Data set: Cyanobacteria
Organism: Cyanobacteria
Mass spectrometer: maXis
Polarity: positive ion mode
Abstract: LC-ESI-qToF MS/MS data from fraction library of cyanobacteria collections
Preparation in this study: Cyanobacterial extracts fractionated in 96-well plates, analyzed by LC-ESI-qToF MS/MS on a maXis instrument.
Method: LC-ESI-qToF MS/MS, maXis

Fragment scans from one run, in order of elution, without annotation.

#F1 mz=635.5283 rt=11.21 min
{"ms2": [[363.0135,1.000],[211.1439,0.576],[633.5724,0.535],[227.0036,0.459],[159.0020,0.324],[617.5986,0.312],[431.0154,0.308],[571.6008,0.139],[618.6070,0.135],[565.7545,0.113],[499.3981,0.109],[433.0325,0.105],[407.4578,0.097],[567.5782,0.097],[295.2232,0.095],[413.3273,0.095],[496.5049,0.095],[517.5305,0.093]]}

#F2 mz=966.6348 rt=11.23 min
{"ms2": [[629.2252,1.000],[630.2279,0.418],[540.1981,0.193],[226.9513,0.155],[601.1923,0.143],[539.1935,0.136],[643.2060,0.118],[631.2299,0.114],[644.1967,0.096],[600.1896,0.089],[557.2070,0.085],[615.2078,0.085],[362.9282,0.074],[569.1644,0.072],[907.5231,0.069],[689.2527,0.068],[688.2509,0.066],[629.3115,0.064]]}

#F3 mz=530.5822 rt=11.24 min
{"ms2": [[226.9536,1.000],[528.4976,0.663],[510.4866,0.587],[511.4903,0.511],[463.3702,0.454],[362.9307,0.378],[510.5973,0.343],[528.5412,0.337],[109.0280,0.308],[451.7935,0.285],[328.9171,0.268],[175.0972,0.262],[271.1983,0.256],[525.3002,0.256],[208.2030,0.250],[253.1525,0.250],[258.2372,0.238],[318.7700,0.238]]}

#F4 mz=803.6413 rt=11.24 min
{"ms2": [[605.3952,1.000],[606.3989,0.725],[226.9506,0.400],[181.1008,0.322],[263.1814,0.291],[135.1183,0.282],[430.9234,0.242],[158.9650,0.187],[295.1675,0.185],[498.9011,0.178],[801.5664,0.175],[362.9294,0.173],[584.4249,0.173],[349.2110,0.163],[583.4183,0.147],[634.8914,0.142],[276.1554,0.140],[607.4072,0.137]]}

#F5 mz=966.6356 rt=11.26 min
{"ms2": [[629.2213,1.000],[630.2250,0.504],[631.2268,0.235],[643.1984,0.130],[600.1843,0.123],[908.5167,0.114],[632.2223,0.096],[569.1652,0.091],[362.9210,0.089],[689.2465,0.081],[539.1903,0.080],[688.2418,0.077],[558.2012,0.073],[540.1854,0.068],[601.1797,0.067],[644.2114,0.063],[907.5176,0.058],[557.1963,0.054]]}

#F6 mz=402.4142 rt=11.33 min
{"ms2": [[150.1265,1.000],[132.1129,0.482],[400.3664,0.453],[151.1293,0.317],[219.1570,0.300],[399.3035,0.276],[301.2223,0.253],[331.2252,0.253],[273.2978,0.241],[400.3022,0.229],[105.0941,0.223],[311.3669,0.223],[363.4332,0.223],[399.3989,0.223],[400.4535,0.223],[217.8128,0.212],[133.1178,0.206]]}

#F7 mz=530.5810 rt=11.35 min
{"ms2": [[530.5781,1.000],[227.0042,0.955],[528.6251,0.493],[510.6073,0.303],[511.6095,0.274],[228.0085,0.222],[363.0121,0.165],[528.6787,0.159],[337.2212,0.123],[516.5990,0.123],[519.9926,0.123],[517.6130,0.121],[335.6699,0.117],[263.1954,0.109],[437.6990,0.107],[191.1475,0.102],[488.4188,0.102],[529.0374,0.102]]}

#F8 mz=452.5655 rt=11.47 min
{"ms2": [[450.3616,1.000],[449.3506,0.800],[238.1718,0.600],[226.9612,0.565],[230.8501,0.565],[256.2987,0.541],[436.4892,0.541],[228.2670,0.518],[216.9216,0.494],[450.5066,0.482],[425.7373,0.471],[270.8464,0.435],[246.9504,0.424],[268.1256,0.424],[269.8977,0.424],[274.9320,0.412],[417.4074,0.412],[385.1753,0.294]]}

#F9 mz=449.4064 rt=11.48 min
{"ms2": [[379.7368,1.000],[282.2781,0.943],[400.9827,0.943],[149.1323,0.886],[371.8107,0.868],[446.4068,0.849],[309.2280,0.830],[243.9349,0.811],[447.3279,0.811],[214.2573,0.773],[158.9698,0.754],[188.0876,0.754],[406.3995,0.754],[226.9527,0.736],[175.9516,0.717],[447.3910,0.717],[262.0323,0.679],[107.9643,0.660]]}

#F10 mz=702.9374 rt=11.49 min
{"ms2": [[226.9507,1.000],[430.9133,0.809],[699.4888,0.484],[158.9613,0.478],[698.9902,0.455],[566.8837,0.325],[498.8997,0.321],[699.9969,0.306],[362.9263,0.263],[700.5510,0.170],[575.3564,0.166],[634.8773,0.157],[700.5889,0.151],[294.9371,0.133],[432.9164,0.128],[670.4700,0.114],[681.5682,0.099],[700.4980,0.099]]}

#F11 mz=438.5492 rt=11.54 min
{"ms2": [[371.1594,1.000],[406.2153,0.472],[372.1685,0.327],[436.3201,0.282],[242.2927,0.268],[436.3871,0.268],[436.2458,0.227],[260.8870,0.223],[420.3845,0.218],[235.0348,0.209],[308.1409,0.209],[378.2882,0.209],[436.2790,0.204],[269.2509,0.195],[158.9584,0.191],[301.1640,0.191],[302.3461,0.191],[321.1388,0.191]]}

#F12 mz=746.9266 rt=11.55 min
{"ms2": [[709.3841,1.000],[710.3808,0.497],[711.3759,0.401],[744.8343,0.150],[494.5567,0.104],[501.6871,0.098],[301.1778,0.090],[135.1316,0.086],[147.1176,0.086],[226.9507,0.086],[430.2613,0.086],[711.9560,0.086],[113.0953,0.083],[137.0046,0.080],[708.3610,0.077],[711.5208,0.077],[619.4714,0.072],[329.3271,0.070]]}
